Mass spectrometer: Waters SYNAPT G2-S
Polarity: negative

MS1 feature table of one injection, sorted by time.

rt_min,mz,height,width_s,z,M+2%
8.90,568.359,4.3e2,12,-,-
8.90,506.326,3.9e2,28,-,-
8.90,100.934,3.4e2,5,-,-
8.92,623.258,1.7e3,4,-,-
8.92,562.313,1.3e3,4,-,-
8.92,241.181,1.0e3,4,-,-
8.92,928.438,7.5e2,19,-,-
8.92,328.237,4.1e2,4,-,-
8.94,575.259,1.3e3,10,-,-
8.94,748.487,7.7e2,24,-,-
8.94,775.540,7.0e2,9,-,-
8.94,407.143,6.7e2,13,-,-
8.94,379.121,3.4e2,16,-,-
8.95,738.506,2.5e3,7,-,-
8.95,303.232,2.1e3,6,-,-
8.95,279.233,1.6e3,15,-,-
8.95,1088.692,1.1e3,6,1,-
8.95,389.197,1.0e3,17,-,-
8.95,422.236,9.4e2,4,-,-
8.95,319.194,9.4e2,15,-,-
8.95,335.142,8.8e2,9,-,-
8.95,1108.757,7.6e2,25,-,-
8.95,712.490,7.4e2,38,-,-
8.95,905.593,7.0e2,37,-,-
8.95,814.535,6.2e2,37,-,-
8.95,837.544,5.8e2,32,-,-
8.95,892.464,5.6e2,40,-,-
8.95,784.507,5.6e2,33,-,-
8.95,813.370,5.5e2,8,-,-
8.95,952.532,5.4e2,28,-,-
8.95,191.075,5.4e2,42,-,-
8.95,902.518,4.7e2,10,-,-
8.95,770.557,4.5e2,12,-,-
8.95,753.378,4.2e2,9,-,-
8.95,841.393,4.1e2,8,-,-
8.95,375.182,3.9e2,27,-,-
8.95,877.498,3.5e2,9,-,-
8.97,319.231,3.2e3,33,1,-
8.97,1034.741,2.4e3,20,1,27
8.97,1062.676,2.1e3,13,1,44
8.97,834.522,2.0e3,38,1,-
8.97,403.211,1.7e3,6,-,-
8.97,185.075,1.4e3,88,-,-
8.97,413.158,1.3e3,10,-,-
8.97,478.292,1.3e3,11,-,-
8.97,734.474,1.2e3,6,1,-
8.97,774.508,1.1e3,20,1,-
8.97,289.184,1.1e3,8,-,-
8.97,323.169,9.4e2,18,-,-
8.97,951.568,9.1e2,9,-,-
8.97,752.521,8.7e2,7,-,-
8.97,815.541,8.3e2,11,-,-
8.97,837.398,8.2e2,8,-,-
8.97,843.539,7.8e2,8,-,-
8.97,688.490,7.7e2,33,-,-
8.97,277.726,7.3e2,5,-,-
8.97,481.146,6.9e2,13,-,-
8.97,927.570,6.7e2,31,-,-
8.97,820.462,6.6e2,48,-,-
8.97,206.898,6.6e2,42,-,-
8.97,79.958,6.3e2,22,-,-
8.97,718.527,5.7e2,33,-,-
8.97,337.205,5.4e2,32,-,-
8.97,833.501,5.0e2,17,-,-
8.97,529.307,4.4e2,9,-,-
9.00,417.101,3.0e3,16,-,-
9.00,1058.741,2.2e3,13,1,-
9.00,1110.772,1.3e3,11,1,-
9.00,552.272,1.3e3,5,-,-
9.00,855.586,8.1e2,57,-,-
9.00,1056.726,8.0e2,21,1,-
9.00,713.339,7.8e2,13,-,-
9.00,775.593,6.9e2,32,1,-
9.00,1066.712,5.9e2,22,1,-
9.00,773.455,5.4e2,9,-,-
9.00,1032.727,5.3e2,7,-,-
9.00,715.574,4.8e2,42,-,-
9.00,1008.727,4.7e2,12,-,-
9.02,660.315,3.1e3,4,-,-
9.02,668.191,2.9e3,4,1,-
9.02,377.109,1.8e3,23,1,-
9.02,528.271,1.4e3,8,-,-
9.02,872.480,9.0e2,11,1,-
9.02,659.239,8.1e2,7,-,-
9.02,869.443,7.4e2,6,-,-
9.02,726.221,6.8e2,7,-,-
9.02,502.223,6.7e2,4,-,-
9.02,868.552,6.6e2,18,-,-
9.02,565.332,6.4e2,12,-,-
9.02,259.084,6.2e2,17,-,-
9.02,942.474,5.6e2,31,-,-
9.03,365.196,2.0e3,6,-,-
9.03,686.409,1.8e3,5,1,-
9.03,644.191,1.5e3,4,-,-
9.03,871.459,1.3e3,6,-,-
9.03,526.153,1.2e3,5,-,-
9.03,518.287,1.1e3,8,-,-
9.03,258.587,8.1e2,68,-,-
9.03,152.996,7.7e2,4,-,-
9.03,1191.792,7.3e2,5,-,-
9.03,892.529,5.8e2,47,-,-
9.03,921.492,5.2e2,18,-,-
9.05,657.324,2.1e3,5,1,-
9.05,671.211,1.7e3,6,-,-
9.05,634.235,1.4e3,4,-,-
9.05,478.223,1.2e3,5,-,-
9.05,118.927,6.1e2,63,-,-
9.05,549.131,4.3e2,11,-,-
9.07,475.260,1.9e3,6,-,-
9.07,117.929,1.6e3,93,-,-
9.07,711.205,1.6e3,7,1,-
9.07,1060.749,9.2e2,25,-,-
9.07,418.103,9.1e2,18,-,-
9.08,557.287,3.3e3,6,1,-
9.08,685.319,2.8e3,6,-,-
9.08,781.373,9.3e2,11,-,-
9.08,500.206,8.1e2,4,-,-
9.08,343.155,7.4e2,15,-,-
9.08,835.519,5.6e2,10,-,-
9.08,993.485,5.3e2,20,-,-
9.08,729.344,4.7e2,5,-,-
9.10,711.334,1.8e3,15,1,-
9.10,890.455,1.7e3,42,-,-
9.10,741.344,1.5e3,8,-,-
9.10,387.181,1.0e3,4,-,-
9.10,965.518,5.2e2,27,-,-
9.10,554.283,4.4e2,10,-,-
9.12,379.156,2.6e3,12,-,-
9.12,591.251,2.0e3,4,-,-
9.12,451.085,8.2e2,15,-,-
9.12,690.173,7.7e2,8,-,-
9.12,1116.718,7.2e2,11,-,-
9.12,624.205,5.3e2,11,-,-
9.12,636.313,5.0e2,8,-,-
9.12,798.528,4.0e2,27,-,-
9.14,183.012,1.5e3,11,-,-
9.14,374.237,1.3e3,6,-,-
9.14,1116.728,1.1e3,14,1,58
9.14,611.340,1.1e3,10,-,-
9.14,1068.726,1.1e3,11,-,-
9.14,708.411,9.0e2,10,-,-
9.14,508.309,8.0e2,8,-,-
9.14,558.284,6.4e2,9,-,-
9.15,673.319,2.1e3,6,1,-
9.15,362.161,1.4e3,18,-,-
9.15,459.230,1.4e3,7,-,-
9.15,743.357,1.0e3,8,-,-
9.15,842.536,7.9e2,70,-,-
9.15,1092.722,6.8e2,8,-,-
9.15,737.522,5.3e2,37,-,-
9.15,1040.696,5.1e2,19,-,-
9.15,791.480,4.8e2,14,-,-
9.15,931.515,4.2e2,14,-,-
9.18,377.196,3.5e3,5,-,-
9.18,647.318,2.0e3,7,1,-
9.18,948.503,1.8e3,58,-,-
9.18,897.474,1.1e3,42,-,-
9.18,331.191,8.0e2,28,-,-
9.18,848.465,6.6e2,10,-,-
9.18,311.222,6.0e2,12,-,-
9.18,920.487,5.8e2,45,-,-
9.18,411.093,5.7e2,10,-,-
9.20,533.288,2.1e3,8,-,-
9.20,269.212,2.0e3,5,-,-
9.20,496.964,1.4e3,6,-,-
9.20,867.465,5.8e2,31,-,-
9.20,1069.730,5.4e2,10,-,-
9.20,866.548,4.1e2,9,-,-
9.20,314.169,3.8e2,6,-,-
9.20,930.455,3.8e2,9,-,-
9.22,665.290,3.3e3,6,1,-
9.22,301.217,3.2e3,4,-,-
9.22,598.923,1.1e3,4,-,-
9.22,309.206,9.2e2,10,-,-
9.22,922.576,6.6e2,27,-,-
9.22,873.474,6.2e2,16,-,-
9.22,357.141,5.8e2,21,-,-
9.22,843.524,5.4e2,14,-,-
9.22,837.543,5.3e2,12,-,-
9.22,601.321,4.2e2,8,-,-
9.23,818.499,2.1e3,3,1,-
9.23,697.228,1.1e3,6,1,-
9.23,929.440,4.8e2,21,-,-
9.25,99.926,1.5e3,71,-,-
9.25,903.426,9.4e2,30,-,-
9.25,737.220,9.1e2,8,-,-
9.25,842.546,4.9e2,5,-,-
9.25,565.332,4.6e2,6,-,-
9.25,594.281,4.4e2,6,-,-
9.27,900.498,2.2e3,48,-,-
9.27,709.320,7.4e2,8,-,-
9.27,1036.749,4.7e2,12,-,-
9.27,963.504,4.6e2,13,-,-
9.28,881.594,3.4e3,6,-,-
9.28,441.315,2.7e3,4,-,-
9.28,293.087,1.1e3,7,-,-
9.28,736.517,9.8e2,48,-,-
9.28,767.360,8.6e2,14,1,-
9.28,965.526,6.7e2,10,-,-
9.28,901.565,4.6e2,6,-,-
9.30,612.315,2.9e3,4,1,-
9.30,485.278,2.8e3,7,1,-
9.30,466.307,1.7e3,77,-,-
9.30,194.906,1.2e3,7,-,-
9.30,840.529,1.1e3,109,-,-
9.30,848.476,1.0e3,35,-,-
9.30,754.381,4.5e2,21,-,-
9.30,621.334,4.4e2,14,-,-
9.30,730.537,4.4e2,20,-,-
9.30,620.289,4.0e2,7,-,-
9.30,168.990,3.7e2,8,-,-
9.30,794.537,3.6e2,17,-,-
9.32,681.324,3.3e3,7,1,-
9.32,546.282,2.9e3,7,-,-
9.32,452.277,2.8e3,6,-,-
9.32,779.361,1.9e3,16,1,-
9.32,529.305,1.7e3,7,-,-
9.32,430.224,1.3e3,6,-,-
9.32,634.242,1.1e3,5,-,-
9.32,335.189,1.0e3,10,-,-
9.32,632.298,7.8e2,10,-,-
9.32,699.335,7.7e2,12,-,-
9.32,502.153,6.0e2,4,-,-
9.32,867.549,4.6e2,11,-,-
9.34,747.563,2.6e3,80,-,-
9.34,323.189,2.5e3,8,-,-
9.34,455.187,7.2e2,10,-,-
9.34,775.594,6.6e2,48,-,-
9.34,877.496,5.2e2,16,-,-
9.34,749.570,3.9e2,15,-,-
9.36,489.259,2.5e3,21,1,-
9.36,736.521,1.0e3,18,-,-
9.36,317.211,9.4e2,5,-,-
9.36,551.258,9.1e2,7,-,-
9.36,898.564,8.5e2,17,-,-
9.36,868.556,6.9e2,14,-,-
9.36,992.483,6.5e2,19,-,-
9.36,942.472,6.3e2,15,-,-
9.36,991.476,6.1e2,60,-,-
9.36,684.339,5.0e2,17,-,-
9.36,868.522,4.4e2,9,-,-
9.38,489.212,3.0e3,7,-,-
9.38,367.212,2.9e3,6,1,-
9.38,793.374,2.7e3,7,1,20
9.38,817.556,1.9e3,35,-,-
9.38,832.505,1.3e3,7,-,-
9.38,281.248,1.2e3,9,-,-
9.38,762.352,1.1e3,24,-,-
9.38,561.143,9.6e2,6,-,-
9.38,566.344,7.3e2,15,-,-
9.38,947.508,6.6e2,30,-,-
9.38,721.397,6.5e2,6,-,-
9.38,928.436,6.5e2,24,-,-
9.38,552.304,4.8e2,5,-,-
9.40,737.348,3.5e3,7,1,-
9.40,447.310,1.4e3,5,-,-
9.40,827.417,1.3e3,8,1,-
9.40,735.414,1.3e3,6,-,-
9.40,738.254,9.7e2,4,-,-
9.40,279.191,8.9e2,7,-,-
9.40,608.298,8.6e2,13,-,-
9.40,966.467,7.8e2,39,-,-
9.40,883.448,7.5e2,17,-,-
9.42,762.253,2.4e3,5,1,-
9.42,594.280,1.2e3,5,-,-
9.42,577.275,1.2e3,8,-,-
9.42,591.372,1.1e3,9,-,-
9.42,623.318,9.8e2,12,-,-
9.42,361.166,8.2e2,7,-,-
9.42,903.483,7.2e2,25,-,-
9.42,801.399,6.0e2,6,-,-
9.42,481.235,5.9e2,13,-,-
9.42,337.183,5.8e2,14,-,-
9.42,981.514,3.8e2,5,-,-
9.43,434.236,2.1e3,5,1,-
9.43,805.374,9.7e2,10,1,-
9.43,952.524,8.2e2,34,-,-
9.43,855.581,8.2e2,30,-,-
9.43,1099.768,8.2e2,10,-,-
9.43,990.473,7.4e2,32,-,-
9.43,1102.707,6.9e2,11,1,-
9.43,820.572,6.7e2,72,-,-
9.43,791.484,6.4e2,17,-,-
9.43,770.558,5.8e2,16,-,-
9.43,860.435,5.2e2,34,-,-
9.43,740.367,4.3e2,5,-,-
9.43,589.335,4.2e2,7,-,-
9.43,335.226,3.5e2,6,-,-
9.45,924.496,3.2e3,67,1,-
9.45,431.243,2.9e3,4,-,-
9.45,899.489,2.4e3,33,-,-
9.45,431.116,2.4e3,13,1,-
9.45,1096.757,2.2e3,14,1,-
9.45,294.199,1.8e3,12,-,-
9.45,1048.756,1.6e3,14,1,-
9.45,1072.755,1.4e3,14,1,-
9.45,1076.691,1.2e3,12,1,-
9.45,480.271,1.1e3,7,-,-
9.45,814.519,8.7e2,18,-,-
9.45,504.308,8.2e2,15,-,-
9.45,766.382,5.9e2,26,-,-
9.45,668.315,5.7e2,7,-,-
9.45,467.304,5.6e2,34,-,-
9.45,815.541,5.4e2,13,-,-
9.45,1122.772,5.4e2,9,-,-
9.45,843.545,5.2e2,13,-,-
9.45,191.075,5.1e2,12,-,-
9.45,607.370,5.1e2,6,-,-
9.45,881.425,5.0e2,22,-,-
9.45,621.298,4.6e2,6,-,-
9.45,178.067,4.1e2,11,-,-
9.45,944.559,4.0e2,13,-,-
9.47,605.386,2.0e3,11,1,-
9.47,216.853,1.4e3,25,-,-
9.47,559.301,1.3e3,5,1,-
9.47,843.411,1.1e3,17,-,-
9.47,341.188,1.1e3,9,-,-
9.47,1124.787,9.4e2,14,1,-
9.47,872.472,9.4e2,33,1,-
9.47,376.176,6.2e2,10,-,-
9.47,403.212,5.5e2,11,-,-
9.47,528.169,5.4e2,5,-,-
9.47,920.483,5.2e2,7,1,-
9.47,488.177,5.1e2,4,-,-
9.48,550.186,2.9e3,6,-,-
9.48,409.235,1.7e3,7,1,-
9.48,456.239,1.7e3,7,-,-
9.48,391.124,1.5e3,13,1,-
9.48,949.511,1.5e3,23,-,-
9.48,1098.769,1.3e3,10,-,-
9.48,927.571,9.2e2,31,-,-
9.48,702.439,6.5e2,4,-,-
9.48,591.287,6.4e2,4,-,-
9.48,718.527,6.1e2,17,-,-
9.48,596.192,5.6e2,6,-,-
9.48,1070.741,5.1e2,9,-,-
9.48,639.371,5.0e2,7,-,-
9.48,966.479,4.7e2,8,-,-
9.48,752.522,4.5e2,8,-,-
9.48,304.203,3.6e2,6,-,-
9.50,608.318,3.1e3,6,-,-
9.50,786.252,2.4e3,7,-,-
9.50,749.348,1.5e3,8,1,-
9.50,253.217,1.4e3,6,-,-
9.50,588.331,1.3e3,8,-,-
9.50,618.279,9.3e2,11,-,-
9.50,489.277,9.2e2,8,-,-
9.50,922.575,6.7e2,6,-,-
9.50,946.574,5.9e2,22,-,-
9.50,1106.740,5.3e2,6,-,-
9.50,986.531,4.7e2,15,-,-
9.50,425.109,4.4e2,7,-,-
9.50,1080.725,4.3e2,6,-,-
9.50,1123.773,4.3e2,8,-,-
9.52,784.513,1.9e3,5,-,-
9.52,522.282,1.8e3,7,-,-
9.52,393.171,1.6e3,8,-,-
9.52,819.391,1.5e3,10,1,-
9.52,596.391,1.5e3,32,1,-
9.52,819.503,1.0e3,21,-,-
9.52,596.297,8.8e2,13,-,-
9.52,183.012,8.7e2,13,-,-
9.52,689.339,7.0e2,10,-,-
9.52,1104.721,5.4e2,9,-,-
9.52,258.588,5.3e2,15,-,-
9.52,897.423,5.0e2,9,-,-
9.55,610.244,2.6e3,6,-,-
9.55,763.364,1.8e3,10,1,-
9.55,775.527,1.1e3,60,-,-
9.55,848.470,1.0e3,17,-,-
9.55,536.370,9.0e2,34,-,-
9.55,778.545,8.8e2,62,-,-
9.55,1130.740,8.7e2,10,-,-
9.55,465.100,8.2e2,7,-,-
9.55,774.507,7.6e2,7,-,-
9.55,748.489,5.2e2,27,-,-
9.55,473.245,4.7e2,5,-,-
9.55,1022.737,4.2e2,12,-,-
9.55,725.388,3.7e2,14,-,-
9.56,771.390,1.9e3,8,-,-
9.56,825.401,1.2e3,28,1,-
9.56,411.241,9.7e2,7,-,-
9.56,844.526,4.8e2,15,-,-
9.58,688.339,3.3e3,9,1,-
9.58,283.243,3.2e3,4,-,-
9.58,622.207,2.4e3,4,-,-
9.58,816.481,1.6e3,6,-,-
9.58,818.494,1.1e3,6,-,-
9.58,850.469,7.9e2,7,-,-
9.58,737.519,5.2e2,9,-,-
9.60,865.434,1.4e3,22,1,-
9.60,841.395,1.0e3,9,1,-
9.60,596.283,1.0e3,5,-,-
9.60,791.396,9.6e2,16,-,-
9.60,862.558,8.9e2,32,-,-
9.60,773.386,8.6e2,7,-,-
9.60,693.323,5.1e2,11,-,-
9.60,621.304,3.7e2,13,-,-
9.62,680.315,3.1e3,3,1,-
9.62,892.512,2.6e3,6,-,-
